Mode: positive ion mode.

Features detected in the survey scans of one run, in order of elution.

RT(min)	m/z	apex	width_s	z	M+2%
2.36	416.236	1.0e4	2	2	-
2.36	566.892	9.8e3	2	-	-
2.36	708.109	8.1e3	2	2	-
2.36	567.090	7.4e3	2	-	-
2.36	566.689	6.3e3	2	-	-
2.36	472.451	5.7e3	3	-	-
2.36	708.858	4.6e3	3	-	-
2.36	547.632	4.3e3	2	3	-
2.36	472.653	3.8e3	3	-	-
2.36	529.276	3.6e3	3	-	-
2.37	574.482	4.4e3	3	-	-
2.37	236.073	4.2e3	14	-	-
2.37	466.228	3.7e3	2	-	-
2.37	386.629	1.2e4	3	2	-
2.37	734.300	1.1e4	2	1	-
2.37	475.486	4.5e3	2	-	-
2.37	475.235	4.2e3	2	-	-
2.38	441.331	6.8e3	2	-	-
2.38	577.263	6.8e3	2	1	-
2.38	221.169	6.2e3	2	2	-
2.38	257.979	4.0e3	6	-	-
2.38	410.228	4.0e3	2	-	-
2.39	350.598	7.2e3	2	2	-
2.39	114.092	4.2e3	2	-	-
2.39	662.244	3.7e3	2	-	-
2.39	231.907	3.7e3	11	-	-
2.39	534.291	3.2e4	2	3	-
2.39	400.971	2.0e4	2	2	-
2.39	401.222	1.7e4	2	-	-
2.39	589.285	5.4e3	2	-	-
2.39	546.942	4.8e3	2	-	-
2.39	490.271	4.4e3	2	3	-
2.39	410.458	3.9e3	2	-	-
2.40	449.690	2.6e4	2	1	-
2.40	312.779	8.8e3	2	3	-
2.40	690.274	6.3e3	2	1	-
2.40	364.615	5.9e3	2	-	-
2.40	314.118	5.4e3	2	-	-
2.40	525.284	4.7e3	2	3	-
2.40	245.093	4.7e3	2	-	-
2.40	509.606	4.4e3	2	3	-
2.40	692.043	3.8e3	3	3	-
2.40	437.261	2.2e4	2	2	-
2.40	573.305	9.6e3	2	2	-
2.40	468.664	7.8e3	2	2	-
2.40	448.257	4.0e3	2	-	-
2.41	472.924	4.9e3	2	3	-
2.41	459.243	4.4e3	3	2	-
2.41	360.683	8.0e3	2	-	-
2.41	480.576	5.4e3	2	3	-
2.42	261.143	1.5e4	2	-	-
2.42	431.567	1.1e4	2	3	-
2.42	674.822	1.1e4	2	1	-
2.42	321.625	8.0e3	2	2	-
2.42	604.292	7.4e3	2	1	-
2.42	359.211	7.3e3	2	-	-
2.42	329.692	6.6e3	3	2	-
2.42	338.168	6.4e3	2	-	-
2.42	350.207	5.2e3	2	-	-
2.42	666.838	5.2e3	3	2	-
2.42	466.921	5.1e3	2	3	-
2.42	546.784	5.1e3	3	2	-
2.42	693.796	5.0e3	2	2	-
2.42	717.409	4.5e3	2	-	-
2.42	598.353	4.2e3	2	1	-
2.42	368.228	3.7e3	2	-	-
2.42	663.334	1.8e4	2	2	-
2.42	332.175	1.8e4	2	2	-
2.42	455.207	1.6e4	2	3	-
2.42	341.660	1.2e4	2	2	-
2.42	332.421	1.2e4	2	-	-
2.42	337.918	1.1e4	2	2	-
2.42	341.909	9.4e3	2	-	-
2.42	441.199	6.5e3	2	2	-
2.42	462.869	6.4e3	2	3	-
2.42	265.143	6.0e3	2	-	-
2.42	273.657	5.1e3	2	2	-
2.42	682.307	4.7e3	2	-	-
2.42	327.916	4.6e3	2	-	-
2.42	408.724	4.2e3	2	2	-
2.42	467.856	4.1e3	2	-	-
2.42	444.894	3.9e3	2	-	-
2.42	442.774	3.6e3	2	-	-
2.43	457.223	3.2e4	2	2	-
2.43	601.317	9.2e3	2	1	-
2.43	476.196	7.6e3	2	-	-
2.43	317.800	5.4e3	2	3	-
2.43	328.169	5.3e3	2	-	-
2.43	362.195	4.4e3	3	-	-
2.43	676.331	4.0e3	3	-	-
2.43	461.570	3.9e3	2	3	-
2.43	549.752	2.0e4	2	2	-
2.43	336.458	1.8e4	3	3	-
2.43	366.838	1.6e4	2	3	-
2.43	464.569	1.6e4	2	3	-
2.43	504.183	1.2e4	2	2	-
2.43	476.713	1.0e4	2	2	-
2.43	505.612	7.1e3	3	-	-
2.43	429.471	6.2e3	2	-	-
2.43	378.179	5.4e3	3	2	-
